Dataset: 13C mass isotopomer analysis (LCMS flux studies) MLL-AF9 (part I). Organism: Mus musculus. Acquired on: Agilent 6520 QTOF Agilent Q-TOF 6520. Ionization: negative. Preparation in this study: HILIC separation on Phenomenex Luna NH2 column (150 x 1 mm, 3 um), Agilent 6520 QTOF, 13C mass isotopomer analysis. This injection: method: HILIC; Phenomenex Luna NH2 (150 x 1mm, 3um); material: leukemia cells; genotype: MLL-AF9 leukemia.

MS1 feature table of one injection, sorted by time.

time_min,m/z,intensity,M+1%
0.88,290.062,1.2e3,-
0.91,466.124,2.4e3,-
0.91,401.046,2.1e3,-
0.91,445.229,1.4e3,-
0.93,249.032,5.7e3,-
0.93,655.551,1.4e3,-
0.95,257.923,3.1e3,-
0.95,699.494,2.3e3,45
0.96,515.281,2.2e3,-
0.96,543.102,1.2e3,-
0.98,271.153,2.6e3,-
0.98,517.274,1.4e3,37
1.00,256.237,1.2e3,-
1.06,211.078,1.7e3,-
1.08,517.270,1.3e3,-
1.10,393.282,1.2e3,-
1.13,347.090,1.8e3,-
1.13,217.033,1.4e3,-
1.13,702.536,1.3e3,-
1.15,660.570,1.3e3,-
1.16,293.176,1.4e3,-
1.18,786.538,1.3e3,55
1.20,639.211,1.3e3,-
1.25,445.223,1.6e3,-
1.26,679.532,1.7e3,-
1.26,263.051,1.2e3,-
1.28,658.575,2.0e3,-
1.31,217.029,1.3e3,-
1.35,831.285,2.0e3,-
1.35,775.151,1.2e3,-
1.36,393.281,1.5e3,-
1.36,211.079,1.4e3,-
1.38,465.149,6.2e3,38
1.38,407.155,1.7e3,-
1.38,634.502,1.7e3,-
1.38,249.972,1.2e3,-
1.40,663.527,1.6e3,-
1.40,587.319,1.5e3,47
1.40,687.602,1.3e3,-
1.41,723.980,1.9e3,-
1.41,509.359,1.6e3,-
1.43,604.477,2.4e3,-
1.43,343.063,1.4e3,-
1.43,654.557,1.4e3,-
1.43,627.530,1.2e3,-
1.45,657.528,3.4e3,-
1.45,658.573,2.7e3,-
1.45,786.545,1.5e3,56
1.45,467.148,1.2e3,-
1.46,629.494,4.5e3,43
1.46,621.319,3.3e3,41
1.46,704.616,2.0e3,-
1.46,660.576,1.7e3,-
1.46,585.342,1.6e3,-
1.46,328.032,1.2e3,-
1.48,465.146,6.1e3,-
1.48,603.474,5.8e3,-
1.48,605.475,3.1e3,-
1.48,655.548,1.6e3,-
1.48,479.174,1.4e3,46
1.50,686.603,2.7e3,-
1.50,256.234,1.5e3,-
1.50,217.034,1.3e3,-
1.50,370.242,1.3e3,-
1.50,639.215,1.3e3,-
1.51,473.217,6.2e3,-
1.51,289.060,2.7e3,-
1.53,409.260,4.1e3,-
1.53,431.298,2.3e3,-
1.55,421.147,2.3e3,-
1.55,445.198,2.0e3,-
1.55,251.033,1.2e3,-
1.58,389.121,3.5e3,-
1.58,330.080,3.4e3,-
1.58,329.091,3.1e3,-
1.58,215.031,2.9e3,-
1.58,261.055,2.8e3,-
1.58,529.283,1.9e3,-
1.58,290.065,1.5e3,-
1.58,359.109,1.2e3,-
1.60,388.130,6.1e3,-
1.60,390.128,3.1e3,-
1.60,425.092,2.3e3,-
1.60,316.064,2.2e3,-
1.60,332.917,2.1e3,-
1.60,450.103,2.1e3,-
1.60,433.171,1.6e3,-
1.60,193.052,1.5e3,-
1.60,305.070,1.3e3,-
1.61,331.104,5.5e3,-
1.61,423.094,4.2e3,-
1.61,288.066,3.3e3,-
1.61,197.807,3.2e3,-
1.61,162.838,2.7e3,-
1.61,424.101,2.1e3,-
1.61,431.172,2.1e3,-
1.61,372.133,2.0e3,-
1.61,333.106,2.0e3,-
1.61,136.935,1.6e3,-
1.61,360.138,1.3e3,-
1.61,225.042,1.2e3,-
1.61,488.255,1.2e3,-
1.63,160.841,2.9e3,-
1.63,232.923,2.8e3,-
1.63,487.276,2.5e3,-
1.63,317.094,2.4e3,-
1.63,470.253,2.4e3,-
1.63,650.277,2.2e3,-
1.63,502.248,2.0e3,-
1.63,332.095,1.9e3,-
1.63,486.244,1.8e3,-
1.63,306.072,1.8e3,-
1.63,374.141,1.5e3,-
1.63,415.174,1.4e3,-
1.63,176.045,1.4e3,-
1.63,663.335,1.2e3,-
1.65,208.933,5.7e3,17
1.65,648.278,4.6e3,-
1.65,640.279,3.9e3,35
1.65,195.031,3.5e3,-
1.65,670.222,3.0e3,-
1.65,304.061,2.6e3,-
1.65,134.894,2.5e3,-
1.65,177.026,1.9e3,-
1.65,674.204,1.5e3,-
1.65,270.940,1.4e3,-
1.65,531.282,1.3e3,-
1.65,460.231,1.2e3,-
1.65,635.345,1.2e3,-
1.66,134.892,2.7e3,-
1.66,489.275,2.2e3,-
1.66,501.257,2.0e3,-
1.66,543.278,1.4e3,-
1.66,261.130,1.4e3,-
1.66,174.952,1.3e3,-
1.66,545.279,1.2e3,51
1.68,141.016,4.1e3,-
1.68,580.257,3.7e3,34
1.68,195.809,2.9e3,-
1.68,472.244,1.9e3,-
1.68,458.215,1.3e3,-
1.70,723.477,3.1e3,88
1.70,725.490,2.5e3,-
1.70,608.290,2.1e3,-
1.70,199.802,1.6e3,-
1.70,647.463,1.6e3,-
1.73,496.250,1.7e3,-
1.73,379.149,1.5e3,-
1.75,723.591,4.7e3,56
1.75,695.564,2.5e3,45
1.75,487.281,2.4e3,-
1.75,684.238,2.2e3,-
1.75,444.138,1.9e3,-
1.75,686.235,1.8e3,-
1.75,381.248,1.8e3,-
1.75,519.266,1.2e3,-
1.76,379.260,4.3e3,-
1.76,517.282,2.2e3,-
1.76,624.326,1.5e3,-
1.76,363.227,1.4e3,-
1.78,472.253,2.4e3,-
1.78,271.101,2.2e3,-
1.78,444.235,1.6e3,-
1.78,476.358,1.2e3,-
1.78,241.215,1.2e3,-
1.80,471.253,3.6e3,-
1.80,529.288,2.5e3,-
1.80,502.265,1.9e3,-
1.80,711.305,1.7e3,52
1.80,277.128,1.5e3,-
1.80,476.232,1.3e3,-
1.80,315.103,1.3e3,-
1.80,583.329,1.2e3,-
1.80,459.211,1.2e3,-
1.81,408.260,5.7e3,-
1.81,519.109,4.5e3,-
1.81,571.312,2.7e3,-
1.81,513.302,2.6e3,-
1.81,313.094,2.3e3,-
1.81,438.293,2.3e3,-
1.81,376.280,2.2e3,-
1.81,333.226,2.1e3,-
1.81,687.250,1.9e3,-
1.81,258.059,1.7e3,-
1.81,345.102,1.4e3,-
1.81,601.341,1.2e3,-
1.83,416.308,6.3e3,-
1.83,439.286,5.8e3,28
1.83,607.286,5.1e3,-
1.83,392.290,4.5e3,-
1.83,463.324,3.9e3,-
1.83,219.173,3.4e3,-
1.83,269.246,2.4e3,-
1.83,344.170,2.1e3,-
1.83,437.138,1.8e3,-
1.83,577.340,1.7e3,-
1.83,372.287,1.5e3,-
1.83,459.205,1.5e3,-
1.83,380.261,1.2e3,-
1.83,582.357,1.2e3,-
1.85,297.243,5.3e3,-
1.85,387.275,4.3e3,-
1.85,256.058,4.1e3,-
1.85,515.292,3.2e3,-
1.85,845.647,3.0e3,-
1.85,361.262,2.5e3,-
1.85,521.108,2.2e3,35
1.85,572.314,1.8e3,-
1.85,388.286,1.7e3,-
1.85,533.127,1.6e3,-
1.86,437.289,6.4e3,-
1.86,371.277,3.4e3,-
1.86,398.313,3.2e3,-
1.86,459.331,2.6e3,-
1.86,609.287,2.5e3,42
1.86,385.259,1.9e3,-
1.86,242.174,1.7e3,-
1.86,581.350,1.6e3,-
1.88,528.287,2.5e3,-
1.88,516.314,2.4e3,-
1.88,466.307,2.3e3,-
1.88,452.316,1.7e3,-
1.88,279.124,1.4e3,-
1.88,227.199,1.3e3,-
1.90,556.319,5.3e3,35
1.90,480.309,3.9e3,-
1.90,552.333,3.5e3,-
1.90,299.257,2.6e3,-
1.90,447.331,2.3e3,-
1.90,279.231,2.1e3,-
1.90,771.505,2.1e3,-
1.90,558.325,2.0e3,58
1.90,520.111,2.0e3,-
1.90,362.280,1.6e3,-
1.90,338.243,1.5e3,-
1.90,703.227,1.2e3,-
1.90,534.392,1.2e3,-
1.91,375.289,5.0e3,-
1.91,580.356,3.9e3,-
1.91,315.289,3.6e3,-
1.91,470.309,2.2e3,-
1.91,399.317,1.6e3,-
1.91,582.364,1.4e3,-
1.91,460.338,1.3e3,-
1.91,542.340,1.3e3,-
1.93,475.362,4.6e3,34
1.93,369.244,2.1e3,-
1.93,578.339,1.6e3,-
1.93,743.474,1.4e3,-
1.93,738.506,1.3e3,-
1.93,511.358,1.2e3,-
1.95,723.478,6.3e3,90
1.95,756.588,2.3e3,-
1.95,341.303,1.9e3,-
1.95,737.495,1.8e3,64
1.95,699.478,1.5e3,-
1.95,345.181,1.4e3,-
1.95,804.594,1.3e3,-
1.96,401.323,5.9e3,-
1.96,778.576,4.0e3,56
1.96,754.570,3.3e3,57
1.98,873.705,5.5e3,59
1.98,459.340,2.4e3,-
1.98,871.697,2.4e3,70
1.98,489.349,2.4e3,-
1.98,479.359,2.4e3,-
1.98,436.291,2.0e3,-
1.98,780.585,1.9e3,-
1.98,832.635,1.8e3,59
1.98,376.289,1.8e3,-
1.98,830.610,1.7e3,-
1.98,286.271,1.7e3,-
1.98,700.592,1.6e3,-
2.00,810.680,6.0e3,53
2.00,533.396,5.2e3,42
2.00,808.663,3.4e3,59
2.00,539.318,3.4e3,-
2.00,579.358,2.8e3,-
2.00,870.696,2.6e3,-
2.00,509.359,2.1e3,52
2.00,517.277,1.7e3,-
2.00,798.640,1.6e3,-
2.00,868.695,1.6e3,65
2.00,665.302,1.4e3,-
2.00,910.687,1.4e3,-
2.00,860.660,1.3e3,-
2.01,465.300,5.8e3,-
2.01,729.422,5.1e3,52
2.01,644.594,4.4e3,60
2.01,477.368,4.3e3,-
2.01,842.672,4.1e3,56
2.01,834.628,2.5e3,63
2.01,712.485,1.8e3,-
2.01,455.331,1.8e3,-
2.01,826.671,1.6e3,-
2.01,863.663,1.5e3,84
2.01,799.658,1.4e3,65
2.01,454.336,1.4e3,-
2.01,495.244,1.2e3,-
2.03,281.248,5.7e3,28
2.03,765.400,4.8e3,48
2.03,793.309,3.6e3,64
2.03,822.624,3.1e3,69
2.03,757.604,2.4e3,59
2.03,515.427,2.3e3,-
2.03,408.277,2.3e3,-
2.03,392.282,2.2e3,-
2.03,132.995,2.1e3,-
2.03,599.524,1.5e3,-
2.03,861.671,1.4e3,-
2.03,476.373,1.4e3,-
2.05,289.086,4.0e3,-
2.05,411.261,3.5e3,-
2.05,700.601,1.9e3,-
2.05,483.356,1.7e3,-
2.05,623.415,1.7e3,-
2.05,824.644,1.5e3,-
2.05,487.392,1.4e3,-
2.05,860.652,1.4e3,-
2.05,563.394,1.3e3,-
2.06,648.625,2.8e3,38
2.06,501.410,2.3e3,-
2.06,313.081,2.3e3,-
2.06,614.364,2.2e3,-
2.06,241.081,2.1e3,-
2.06,457.230,1.8e3,-
2.06,493.366,1.6e3,-
2.06,149.011,1.5e3,-
2.06,613.505,1.3e3,-
2.08,711.460,4.8e3,43
2.08,412.341,3.7e3,-
2.08,136.891,3.2e3,-
2.08,862.657,2.3e3,-
2.08,312.297,2.0e3,-
2.08,672.591,1.6e3,-
2.08,621.394,1.2e3,-
2.10,377.294,2.9e3,-
2.10,381.266,2.5e3,-
2.10,744.622,2.2e3,-
2.10,600.368,2.2e3,-
2.10,785.670,1.8e3,-
2.11,639.520,1.9e3,-
2.11,628.550,1.9e3,-
2.11,620.598,1.8e3,54
2.11,767.638,1.6e3,-
2.11,351.264,1.2e3,-
2.13,406.313,3.5e3,-
2.13,523.358,1.7e3,-
2.13,408.290,1.7e3,-
2.13,635.521,1.6e3,-
2.13,622.610,1.4e3,-
2.13,675.538,1.4e3,-
2.13,756.560,1.4e3,-
2.13,613.495,1.3e3,-
2.13,864.665,1.2e3,-
2.15,599.368,5.3e3,-
2.15,116.928,4.1e3,-
2.15,601.367,2.3e3,42
2.15,454.372,2.1e3,-
2.15,772.648,1.3e3,-
2.15,495.345,1.2e3,-
2.16,690.623,4.2e3,-
2.16,388.153,3.7e3,-
2.16,438.316,1.5e3,-
2.16,775.627,1.3e3,-
2.16,741.337,1.2e3,-
2.18,769.642,2.8e3,-
2.18,710.629,2.4e3,-
2.20,665.553,5.7e3,-
2.20,733.575,5.3e3,51
2.20,493.343,5.0e3,26
2.20,430.344,4.6e3,-
2.20,743.625,3.6e3,-
2.20,745.626,3.0e3,-
2.20,634.531,2.4e3,-
2.20,400.332,1.5e3,-
2.20,698.607,1.2e3,-
2.20,457.343,1.2e3,-
2.21,211.132,5.6e3,-
2.21,437.313,4.4e3,-
2.21,747.632,2.1e3,-
2.21,696.623,1.5e3,-
2.21,747.379,1.4e3,58
2.23,691.567,5.7e3,-
2.23,693.601,2.7e3,-
2.23,616.553,1.9e3,-
2.23,638.590,1.8e3,-
2.23,719.603,1.7e3,-
2.23,128.035,1.3e3,-
2.23,1015.228,1.2e3,-
2.25,689.567,6.3e3,-
2.25,115.075,5.0e3,-
2.25,692.608,4.1e3,-
2.25,239.059,4.0e3,-
2.25,709.510,3.9e3,48
2.25,640.578,3.3e3,-
2.25,313.084,2.9e3,-
2.25,615.537,2.5e3,-
2.25,639.522,1.8e3,-
2.25,1017.227,1.8e3,67
